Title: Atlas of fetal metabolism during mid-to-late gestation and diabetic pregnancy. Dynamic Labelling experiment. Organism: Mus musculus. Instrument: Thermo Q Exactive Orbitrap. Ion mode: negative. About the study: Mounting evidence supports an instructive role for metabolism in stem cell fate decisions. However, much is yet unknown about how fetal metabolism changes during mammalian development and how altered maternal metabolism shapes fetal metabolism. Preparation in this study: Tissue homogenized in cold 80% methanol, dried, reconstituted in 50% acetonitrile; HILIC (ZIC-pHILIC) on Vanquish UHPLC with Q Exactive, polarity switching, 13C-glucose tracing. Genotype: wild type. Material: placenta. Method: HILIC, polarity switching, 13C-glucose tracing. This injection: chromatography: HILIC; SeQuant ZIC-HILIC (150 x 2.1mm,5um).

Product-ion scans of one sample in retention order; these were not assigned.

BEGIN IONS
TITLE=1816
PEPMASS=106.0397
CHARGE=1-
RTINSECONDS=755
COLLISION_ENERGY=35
106.0396 100
65.0131 17
64.0178 10
79.0289 2
103.8584 2
55.0649 2
END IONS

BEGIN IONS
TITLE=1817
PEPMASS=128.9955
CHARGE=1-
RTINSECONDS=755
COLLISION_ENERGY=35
128.9956 100
58.9925 67
68.9943 58
85.0279 8
122.0032 4
50.0294 3
61.0548 3
END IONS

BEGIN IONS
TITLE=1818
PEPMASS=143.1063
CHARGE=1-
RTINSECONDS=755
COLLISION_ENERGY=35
143.1064 100
99.0439 7
114.9105 5
125.9724 3
END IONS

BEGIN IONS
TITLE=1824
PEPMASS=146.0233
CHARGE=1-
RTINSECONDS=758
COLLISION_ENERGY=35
61.9870 100
85.0283 55
91.1843 49
66.2947 49
END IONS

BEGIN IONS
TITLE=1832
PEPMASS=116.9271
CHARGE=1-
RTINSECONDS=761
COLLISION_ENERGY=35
116.9271 100
99.9244 22
73.0279 1
END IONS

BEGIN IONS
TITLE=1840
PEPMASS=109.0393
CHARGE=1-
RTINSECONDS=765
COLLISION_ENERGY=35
67.0174 100
83.0489 43
END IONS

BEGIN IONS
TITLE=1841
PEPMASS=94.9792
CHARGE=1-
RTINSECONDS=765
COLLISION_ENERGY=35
76.9686 100
94.9792 60
END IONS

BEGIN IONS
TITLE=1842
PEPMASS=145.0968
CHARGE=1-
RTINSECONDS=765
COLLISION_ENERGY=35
145.0968 100
118.0396 2
101.0593 2
83.0488 1
56.9944 1
126.9139 1
86.0695 1
109.9664 1
END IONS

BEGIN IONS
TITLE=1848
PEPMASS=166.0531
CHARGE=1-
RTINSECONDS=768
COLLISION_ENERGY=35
166.0530 100
79.9559 38
80.9637 3
END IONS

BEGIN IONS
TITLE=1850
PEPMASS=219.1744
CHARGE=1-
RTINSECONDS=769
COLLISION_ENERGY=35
219.1745 100
78.9579 1
213.8024 1
END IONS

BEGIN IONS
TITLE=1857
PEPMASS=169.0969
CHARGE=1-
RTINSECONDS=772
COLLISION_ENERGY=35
169.0970 100
125.0956 10
71.0124 8
85.8714 3
END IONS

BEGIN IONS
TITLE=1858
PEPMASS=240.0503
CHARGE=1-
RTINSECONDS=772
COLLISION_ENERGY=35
110.0232 100
128.0341 8
157.5277 6
75.1747 6
101.5580 5
54.2890 4
END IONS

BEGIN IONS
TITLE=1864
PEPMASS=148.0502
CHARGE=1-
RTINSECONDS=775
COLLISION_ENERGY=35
106.0396 100
89.9064 74
90.9680 73
78.9665 65
END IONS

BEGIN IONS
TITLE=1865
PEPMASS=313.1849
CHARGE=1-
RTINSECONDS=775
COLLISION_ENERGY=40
145.0968 100
END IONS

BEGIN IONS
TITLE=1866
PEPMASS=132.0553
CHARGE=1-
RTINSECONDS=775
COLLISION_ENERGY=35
115.9192 100
115.0022 28
71.0123 10
91.0285 8
87.9871 7
106.9445 7
END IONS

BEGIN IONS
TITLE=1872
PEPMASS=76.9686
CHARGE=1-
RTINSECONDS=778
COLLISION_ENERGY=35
76.9686 100
58.9705 1
59.9659 1
END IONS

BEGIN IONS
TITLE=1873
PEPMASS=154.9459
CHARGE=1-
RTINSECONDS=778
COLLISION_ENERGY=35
154.9459 100
136.9899 1
136.9483 1
END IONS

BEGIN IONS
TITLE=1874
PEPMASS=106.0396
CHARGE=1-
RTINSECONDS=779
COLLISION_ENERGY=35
106.0396 100
65.0130 14
64.0179 10
81.9402 2
52.9232 2
END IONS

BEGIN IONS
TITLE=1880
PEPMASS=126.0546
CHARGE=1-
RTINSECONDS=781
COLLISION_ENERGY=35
79.9561 100
95.2278 100
50.8845 99
75.8440 94
83.8630 92
56.7474 83
END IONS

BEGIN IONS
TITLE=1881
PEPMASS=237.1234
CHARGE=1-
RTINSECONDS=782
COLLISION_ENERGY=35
237.1237 100
193.1332 13
197.9988 2
160.8026 2
57.0287 2
END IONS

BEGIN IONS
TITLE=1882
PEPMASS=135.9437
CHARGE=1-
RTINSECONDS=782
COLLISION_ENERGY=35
109.9406 100
135.9437 62
100.9033 2
END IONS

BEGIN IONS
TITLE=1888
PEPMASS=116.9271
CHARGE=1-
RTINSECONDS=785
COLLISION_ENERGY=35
116.9271 100
99.9244 23
73.0281 2
60.9917 1
END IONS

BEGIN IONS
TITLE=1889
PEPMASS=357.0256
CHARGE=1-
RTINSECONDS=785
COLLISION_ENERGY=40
145.0966 100
188.9377 57
206.9485 43
181.0580 25
287.0229 24
327.0140 17
338.8586 10
171.9593 9
343.3333 8
257.9782 8
163.0465 8
57.0366 7
96.0618 6
END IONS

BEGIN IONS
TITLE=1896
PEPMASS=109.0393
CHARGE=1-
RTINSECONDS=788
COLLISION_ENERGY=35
76.0297 100
67.4199 90
63.3078 90
50.7038 85
69.4403 84
56.4230 78
65.3757 77
END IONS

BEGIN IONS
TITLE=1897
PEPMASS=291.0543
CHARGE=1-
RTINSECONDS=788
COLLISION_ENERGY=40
145.0968 100
79.9558 11
181.0582 11
287.0237 9
163.0477 9
198.8967 7
END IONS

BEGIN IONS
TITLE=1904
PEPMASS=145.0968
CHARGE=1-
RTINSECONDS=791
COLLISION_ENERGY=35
145.0968 100
118.0395 1
END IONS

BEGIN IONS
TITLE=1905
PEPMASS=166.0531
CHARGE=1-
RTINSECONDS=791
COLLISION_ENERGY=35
166.0531 100
79.9559 37
80.9637 3
END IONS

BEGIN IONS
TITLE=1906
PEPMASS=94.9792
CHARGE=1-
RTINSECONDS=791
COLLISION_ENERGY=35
76.9686 100
94.9793 60
END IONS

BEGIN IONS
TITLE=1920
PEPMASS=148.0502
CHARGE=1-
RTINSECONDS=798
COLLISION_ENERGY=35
79.9561 100
141.7673 90
139.3360 84
108.9441 76
61.1890 74
51.5193 63
END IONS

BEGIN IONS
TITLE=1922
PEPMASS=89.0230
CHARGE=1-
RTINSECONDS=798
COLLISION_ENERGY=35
89.0229 100
69.2173 5
END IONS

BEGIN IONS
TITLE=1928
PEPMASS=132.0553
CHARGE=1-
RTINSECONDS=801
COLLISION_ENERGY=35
115.9193 100
115.0020 17
106.0398 9
91.0289 8
71.0125 8
58.9425 5
76.9317 5
END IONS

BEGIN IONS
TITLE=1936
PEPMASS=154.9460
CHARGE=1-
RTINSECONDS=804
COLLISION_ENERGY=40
154.9459 100
76.9688 2
END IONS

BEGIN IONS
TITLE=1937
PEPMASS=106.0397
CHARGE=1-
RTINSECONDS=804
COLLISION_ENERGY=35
106.0397 100
65.0131 11
64.0179 9
68.9376 2
62.9846 1
END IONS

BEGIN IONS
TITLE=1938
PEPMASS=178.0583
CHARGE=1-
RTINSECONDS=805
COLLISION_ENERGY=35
156.9199 100
138.9088 59
108.9326 58
140.9765 49
122.9664 47
56.9944 34
90.9223 31
END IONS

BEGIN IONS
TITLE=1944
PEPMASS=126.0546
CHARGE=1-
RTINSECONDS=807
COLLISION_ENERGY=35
79.9559 100
86.4347 76
122.4211 75
54.5846 53
END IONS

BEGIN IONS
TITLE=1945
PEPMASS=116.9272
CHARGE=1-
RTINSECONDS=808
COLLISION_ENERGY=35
116.9271 100
99.9244 22
73.0281 3
END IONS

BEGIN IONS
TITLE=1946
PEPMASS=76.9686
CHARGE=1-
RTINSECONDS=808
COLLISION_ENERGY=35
76.9686 100
58.9704 1
59.9659 1
END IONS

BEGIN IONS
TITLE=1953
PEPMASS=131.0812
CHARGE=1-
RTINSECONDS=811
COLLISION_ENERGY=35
131.0811 100
87.0438 2
89.0134 2
65.0133 2
113.0706 1
60.9185 1
END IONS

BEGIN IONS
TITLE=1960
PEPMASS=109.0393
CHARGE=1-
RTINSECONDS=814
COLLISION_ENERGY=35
61.7716 100
END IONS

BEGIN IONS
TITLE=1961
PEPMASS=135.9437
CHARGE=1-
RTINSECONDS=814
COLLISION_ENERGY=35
109.9406 100
135.9436 66
92.0489 2
118.0403 2
67.9816 2
71.0190 2
END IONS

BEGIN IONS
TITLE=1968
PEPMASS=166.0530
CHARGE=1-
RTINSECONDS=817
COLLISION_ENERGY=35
166.0530 100
79.9559 38
80.9636 3
END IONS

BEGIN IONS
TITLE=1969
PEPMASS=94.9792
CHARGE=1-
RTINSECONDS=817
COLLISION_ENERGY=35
76.9686 100
94.9792 57
END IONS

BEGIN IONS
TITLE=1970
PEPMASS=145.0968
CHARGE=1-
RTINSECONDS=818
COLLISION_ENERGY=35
145.0968 100
118.0399 5
101.0593 5
56.9944 3
83.0487 2
117.8403 1
99.0915 1
END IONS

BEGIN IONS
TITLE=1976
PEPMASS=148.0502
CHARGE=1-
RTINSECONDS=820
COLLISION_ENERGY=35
135.1947 100
113.2707 90
58.9774 89
80.1910 84
72.5266 78
63.3796 75
53.5443 70
END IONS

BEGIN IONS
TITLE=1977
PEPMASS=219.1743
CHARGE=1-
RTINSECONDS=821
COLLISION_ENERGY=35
219.1744 100
190.7770 1
53.0745 1
END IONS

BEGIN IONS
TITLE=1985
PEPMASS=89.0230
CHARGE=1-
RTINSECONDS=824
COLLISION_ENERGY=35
89.0229 100
73.0100 9
84.5235 5
73.5245 5
59.6011 4
52.4182 4
END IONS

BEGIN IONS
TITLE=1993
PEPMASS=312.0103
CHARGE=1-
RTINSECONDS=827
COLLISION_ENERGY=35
166.0531 100
79.9559 7
79.1106 2
58.9407 2
END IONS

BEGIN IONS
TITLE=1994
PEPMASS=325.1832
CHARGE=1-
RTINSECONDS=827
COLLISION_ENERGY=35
325.1833 100
183.0110 7
323.1877 4
134.0846 3
90.0117 3
128.1414 3
51.0391 3
END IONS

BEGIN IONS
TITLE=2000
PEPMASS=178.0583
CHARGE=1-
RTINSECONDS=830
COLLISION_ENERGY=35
156.9196 100
108.9326 47
56.9942 41
90.9221 36
134.9716 33
96.9098 27
69.8872 26
END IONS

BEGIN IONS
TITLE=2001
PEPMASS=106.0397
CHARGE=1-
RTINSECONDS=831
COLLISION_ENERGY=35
106.0397 100
65.0131 12
64.0179 10
END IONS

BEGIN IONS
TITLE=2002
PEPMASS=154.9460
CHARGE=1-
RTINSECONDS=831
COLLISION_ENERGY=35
154.9459 100
76.9684 1
147.1475 1
65.0455 1
102.8690 1
105.1180 1
END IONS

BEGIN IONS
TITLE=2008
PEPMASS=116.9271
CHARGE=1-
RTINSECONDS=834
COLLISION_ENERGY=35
116.9271 100
99.9244 23
73.0280 2
60.9917 1
END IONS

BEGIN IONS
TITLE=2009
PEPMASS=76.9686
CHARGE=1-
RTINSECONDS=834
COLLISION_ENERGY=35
76.9686 100
58.9704 1
59.9659 1
END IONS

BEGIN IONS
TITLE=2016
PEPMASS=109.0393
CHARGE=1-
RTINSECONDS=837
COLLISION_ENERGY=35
89.5991 100
79.3274 98
91.5131 96
53.0176 92
94.5014 87
78.0209 85
END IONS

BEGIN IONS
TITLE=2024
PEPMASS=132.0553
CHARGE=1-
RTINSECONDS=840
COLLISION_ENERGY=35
115.9193 100
115.0020 15
71.0122 9
127.9739 8
END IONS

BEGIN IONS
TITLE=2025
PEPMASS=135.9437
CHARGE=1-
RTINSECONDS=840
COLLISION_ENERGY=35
109.9406 100
135.9437 59
109.0394 2
78.0330 2
108.0197 1
83.0126 1
76.0236 1
57.0758 1
END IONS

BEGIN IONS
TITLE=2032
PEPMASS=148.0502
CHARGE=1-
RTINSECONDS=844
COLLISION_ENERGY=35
121.0279 100
68.0736 80
74.5890 69
52.6173 65
END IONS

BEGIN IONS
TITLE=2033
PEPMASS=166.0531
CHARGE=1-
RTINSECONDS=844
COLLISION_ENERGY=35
166.0530 100
79.9559 38
80.9637 3
END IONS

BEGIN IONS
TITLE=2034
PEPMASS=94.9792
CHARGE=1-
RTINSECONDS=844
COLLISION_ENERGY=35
76.9686 100
94.9792 61
END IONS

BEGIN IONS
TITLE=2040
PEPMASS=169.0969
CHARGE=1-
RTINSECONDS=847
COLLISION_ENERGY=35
169.0970 100
125.0957 8
71.0124 7
57.9130 2
56.0600 2
END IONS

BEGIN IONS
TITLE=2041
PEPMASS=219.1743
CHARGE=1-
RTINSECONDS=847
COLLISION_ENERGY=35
219.1744 100
78.9578 1
57.0503 1
END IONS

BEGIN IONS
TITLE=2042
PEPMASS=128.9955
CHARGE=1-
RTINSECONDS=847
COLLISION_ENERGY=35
128.9954 100
58.9924 72
68.9943 69
85.0280 8
86.0247 3
78.9193 3
END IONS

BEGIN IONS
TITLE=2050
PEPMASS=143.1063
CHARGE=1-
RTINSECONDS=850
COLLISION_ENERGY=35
143.1063 100
99.0434 8
77.9334 4
END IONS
